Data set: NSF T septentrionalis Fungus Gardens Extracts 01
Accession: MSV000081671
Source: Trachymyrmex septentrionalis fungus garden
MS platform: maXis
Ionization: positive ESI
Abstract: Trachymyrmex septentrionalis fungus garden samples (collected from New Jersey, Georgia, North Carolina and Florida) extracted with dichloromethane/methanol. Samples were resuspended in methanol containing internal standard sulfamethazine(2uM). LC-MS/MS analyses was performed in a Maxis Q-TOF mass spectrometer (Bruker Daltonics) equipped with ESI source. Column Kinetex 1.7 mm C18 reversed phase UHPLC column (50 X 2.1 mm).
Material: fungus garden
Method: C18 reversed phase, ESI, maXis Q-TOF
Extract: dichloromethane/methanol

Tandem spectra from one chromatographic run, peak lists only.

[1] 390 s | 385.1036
172.1091 20
176.0693 18
190.1242 19
201.1790 16
204.1700 16
224.0515 100
286.2492 25
307.0936 21
331.0882 17
349.2887 16

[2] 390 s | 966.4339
489.2361 11
492.0625 12
496.5568 15
563.5103 12
697.2879 10
706.7473 12
752.7859 13
856.1828 10
906.4042 18
966.4311 100

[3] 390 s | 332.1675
179.9898 13
194.0263 100
195.0308 22
196.0316 17
197.1343 18
199.1144 16
243.1410 12
250.0872 35
269.1793 13
279.1754 13

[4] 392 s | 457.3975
247.2435 3
282.2725 3
283.2890 3
334.3120 4
336.3279 4
380.3131 43
381.3145 10
398.3233 74
399.3294 14
457.3986 100

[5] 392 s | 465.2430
243.0960 1
256.0339 1
367.2617 19
367.4534 1
368.2591 3
369.2649 1
397.0562 1
440.0697 1
463.2430 1
465.2440 100

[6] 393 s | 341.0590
179.0842 20
195.0805 64
223.0736 100
224.0795 21
238.8371 12
251.0697 35
257.2631 11
264.0964 12
292.1622 14
339.2453 17

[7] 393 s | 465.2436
186.0848 1
191.1413 2
265.0121 1
361.2097 1
363.0453 1
367.2602 20
368.2639 5
429.0195 2
463.3421 2
465.2431 100

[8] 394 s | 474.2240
208.1308 46
225.1593 33
275.0242 15
276.0149 100
278.0057 14
293.0424 22
307.2427 28
347.1207 21
375.1169 36
397.1802 13

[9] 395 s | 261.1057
179.0287 100
179.0749 9
184.0992 21
189.1060 11
203.1014 9
213.2085 8
241.0333 7
243.1245 8
253.0994 7
255.0199 8

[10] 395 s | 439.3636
175.1170 18
203.1464 12
265.1572 97
343.2061 61
353.2466 43
379.3333 24
380.3158 20
422.3428 26
437.3549 12
439.3672 100

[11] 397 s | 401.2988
184.0448 30
228.0711 25
244.1305 33
254.2460 100
257.0581 22
282.2829 20
314.9373 25
319.2175 22
345.1401 21
383.2966 22

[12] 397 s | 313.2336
178.0858 21
195.0828 30
208.0913 25
216.0757 23
222.1018 26
223.1139 61
224.1216 33
242.1239 22
265.1625 100
296.9261 23

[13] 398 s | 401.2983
166.0822 59
181.1066 52
184.0467 54
230.0684 51
254.2471 92
295.1556 69
302.2062 60
331.1218 55
341.2157 100
356.9871 69

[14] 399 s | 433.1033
191.1136 7
220.1152 9
223.0465 5
224.0533 100
225.0548 13
226.0518 11
261.1331 5
262.0371 5
399.2092 5
418.2341 5

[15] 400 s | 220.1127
202.0865 38
203.0853 30
203.2559 11
204.0838 54
205.0900 28
206.0886 19
217.0860 5
218.0986 18
220.1146 100

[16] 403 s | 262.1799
180.0979 17
181.1047 9
184.0991 14
185.9929 8
206.1142 12
207.1163 9
207.1414 6
231.1017 11
260.1307 8
262.1761 100

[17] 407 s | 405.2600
191.0881 8
237.0831 7
273.1369 8
292.1301 10
303.1863 8
360.9425 8
369.1357 7
373.1362 9
388.7848 8
405.2596 100

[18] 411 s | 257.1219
166.9614 98
167.0055 78
183.0112 71
185.0042 71
211.2012 70
218.9966 96
237.0020 62
239.0381 67
240.0057 99
241.1588 100

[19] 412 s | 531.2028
268.1674 13
285.0990 28
303.1103 15
324.2319 15
352.2286 18
413.1436 37
451.3312 49
452.3360 16
495.2274 100
531.2016 70

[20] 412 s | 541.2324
224.1377 6
267.0857 6
285.0980 13
413.1485 14
479.2662 14
480.2612 19
482.2740 6
495.2247 28
496.2302 7
541.2307 100

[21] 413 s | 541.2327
239.7962 8
285.1055 18
303.1079 21
332.1979 9
361.1294 9
479.2565 19
480.2680 20
495.2238 14
496.2278 9
541.2300 100

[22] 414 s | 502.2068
215.1392 14
243.2197 15
254.1995 25
261.2154 24
261.2372 15
269.1902 19
271.2046 100
289.2166 67
290.2242 20
447.1772 19

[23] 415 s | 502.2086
167.9930 37
209.1331 23
244.2135 23
245.0782 20
271.2076 100
289.2188 82
299.2010 29
317.2100 29
365.1613 22
457.2593 20

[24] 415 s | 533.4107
268.1690 16
324.2319 31
352.2295 19
451.3324 100
453.3340 15
471.3037 17
479.2532 30
495.2233 27
531.2042 28
533.4089 34

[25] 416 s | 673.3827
177.1040 8
268.1073 10
324.2025 9
351.1929 11
423.2142 100
424.2245 30
425.2259 9
449.1967 33
455.2535 12
520.4221 8

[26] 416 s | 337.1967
199.1199 35
215.0942 24
218.0890 34
256.2585 21
257.2272 52
268.1068 100
301.0782 20
310.3190 21
319.3764 23
321.1774 30

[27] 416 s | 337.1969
199.1223 45
225.0988 63
256.0585 47
256.2681 75
257.2272 64
268.1066 100
275.2360 46
285.2204 57
293.2054 58
335.2042 59

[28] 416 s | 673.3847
199.1208 13
330.1653 11
350.1883 12
361.1594 10
373.1644 11
423.2168 100
424.2224 49
449.1991 29
455.2478 11
456.2501 11

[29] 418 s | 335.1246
181.0606 8
223.1126 100
224.1141 27
232.2200 7
234.1577 14
250.1841 8
250.2428 8
264.0864 19
301.1401 8
333.2599 18

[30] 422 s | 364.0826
183.0835 35
197.1035 12
259.8200 11
260.0197 49
282.2861 13
286.0369 19
288.0310 12
308.1218 12
309.2924 11
364.0842 100

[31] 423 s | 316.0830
196.1169 12
199.1120 22
217.0557 12
235.0976 11
254.2469 17
260.0259 100
293.1977 11
297.0711 12
308.1821 10
316.0804 55

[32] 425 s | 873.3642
382.2101 3
404.1855 100
405.1869 32
406.1907 8
407.1963 3
448.1741 64
449.1813 16
449.2650 3
450.1700 5
871.4644 20

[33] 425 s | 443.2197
184.0416 27
195.0642 19
196.1250 19
210.0581 34
228.0683 57
229.0732 36
247.2084 100
248.2079 49
312.1213 25
382.2068 71

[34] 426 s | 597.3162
211.1324 100
229.1438 22
269.0893 39
270.1050 25
277.0627 27
319.2273 33
335.1467 29
336.1486 19
361.1288 24
595.3796 93

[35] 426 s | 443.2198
184.0413 34
191.1389 25
210.0551 70
228.0693 66
247.2062 100
254.1742 27
272.0565 27
276.2459 23
382.2033 94
383.2075 21

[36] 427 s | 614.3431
211.1331 87
225.1063 25
229.1437 63
269.0925 100
319.2287 26
335.1364 28
353.1489 51
361.1151 66
369.1823 25
479.2149 53

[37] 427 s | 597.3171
211.1326 100
243.1090 24
269.0906 49
277.0613 39
319.2241 60
335.1411 34
353.1526 34
361.1157 28
595.3151 25
595.3763 96

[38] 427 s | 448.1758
180.0690 7
191.1481 7
214.0750 6
232.0409 11
247.2029 8
283.0864 8
332.1184 7
404.1886 100
405.1931 13
448.1743 31

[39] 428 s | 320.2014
171.0611 84
172.0677 16
173.1300 17
180.0723 100
189.0736 29
209.1065 22
226.2541 41
259.2050 17
273.0802 20
287.1486 20

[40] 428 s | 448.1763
191.0901 4
212.0575 5
232.0380 9
233.1463 4
236.0107 4
273.0774 5
274.0630 5
404.1854 100
405.1907 22
448.1762 24

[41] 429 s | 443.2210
184.0418 28
210.0577 98
211.0647 14
228.0696 100
254.1745 11
270.0813 10
272.0606 32
331.1377 14
382.2053 97
383.2078 19

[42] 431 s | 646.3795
173.0804 23
211.1347 30
255.1563 48
256.1628 20
401.2160 100
402.2200 32
511.2545 13
629.3535 64
630.3502 26
631.3530 14

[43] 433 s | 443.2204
184.0427 19
198.0605 8
210.0581 77
228.0700 64
229.0737 6
254.1788 7
272.0592 100
273.0647 10
382.2039 73
383.2083 20

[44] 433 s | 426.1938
184.0393 34
195.1178 15
198.0610 16
210.0594 100
228.0687 55
254.1757 34
256.0646 19
272.0603 85
273.0643 20
382.1992 41

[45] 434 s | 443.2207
184.0414 16
210.0585 36
228.0709 46
229.0755 4
254.1747 6
256.0594 4
272.0578 100
273.0594 12
382.2043 33
383.2048 10

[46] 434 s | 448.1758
175.1133 3
191.1421 8
227.1041 5
260.0213 4
269.1549 2
300.0504 12
404.1851 47
405.1916 8
406.1944 4
448.1765 100

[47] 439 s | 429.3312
219.0071 42
234.0147 100
235.0152 58
263.0126 58
272.0516 26
300.0701 33
330.0770 31
344.0882 50
345.0956 67
346.0764 32

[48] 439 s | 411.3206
180.9881 13
204.0957 16
205.1073 12
282.1548 55
316.3952 13
339.1640 18
376.1753 13
393.1956 100
405.1497 13
409.2871 32

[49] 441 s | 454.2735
238.0981 10
239.1420 100
240.1468 23
241.1510 5
281.1532 10
287.1669 5
292.9944 4
381.2664 5
393.1974 8
396.2197 5

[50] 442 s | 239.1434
171.1077 33
179.0829 100
195.0863 79

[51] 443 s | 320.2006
175.1526 38
185.1369 48
196.0756 35
199.1482 87
225.1241 59
241.1578 66
255.2053 44
285.2118 38
288.1957 100
318.3135 53

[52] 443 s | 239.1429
179.1121 100
189.0700 52
207.0871 84
208.1088 82
209.1505 71
221.0983 100
239.1410 70

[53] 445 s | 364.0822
166.9880 25
168.9834 10
181.0620 9
183.0842 9
197.0959 11
236.2001 25
260.0193 82
286.0346 100
287.0385 10
364.0805 71

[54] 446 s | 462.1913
179.0132 10
231.1128 9
270.1924 12
289.1759 10
302.1281 10
303.1305 9
311.1606 11
418.1996 42
419.2037 12
462.1940 100

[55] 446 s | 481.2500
231.1209 13
231.1587 10
251.0453 42
252.0459 12
277.0610 100
278.0646 11
294.0285 11
427.1141 10
478.3198 12
479.2582 83

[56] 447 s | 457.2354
206.1131 18
221.1382 16
228.0784 19
239.1424 52
272.0592 100
288.1959 17
288.9824 17
331.0970 17
397.2317 19
398.2246 26

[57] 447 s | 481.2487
167.9943 13
170.9921 15
178.0677 15
247.1568 13
251.0495 66
277.0664 98
337.1639 14
443.1574 13
478.3148 17
479.2610 100

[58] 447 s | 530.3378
190.0967 13
199.1093 11
208.1125 11
285.1647 7
360.2184 100
360.7221 45
361.2194 18
369.2223 19
369.7278 5
415.2184 5

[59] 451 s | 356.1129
175.1083 6
176.1446 5
189.1313 7
191.1449 12
200.1292 7
282.0852 6
287.1338 7
300.0496 39
322.1234 5
356.1125 100

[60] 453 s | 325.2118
186.2116 61
203.0915 35
234.1002 34
308.2038 44
317.1313 37
318.1497 29
325.2108 100
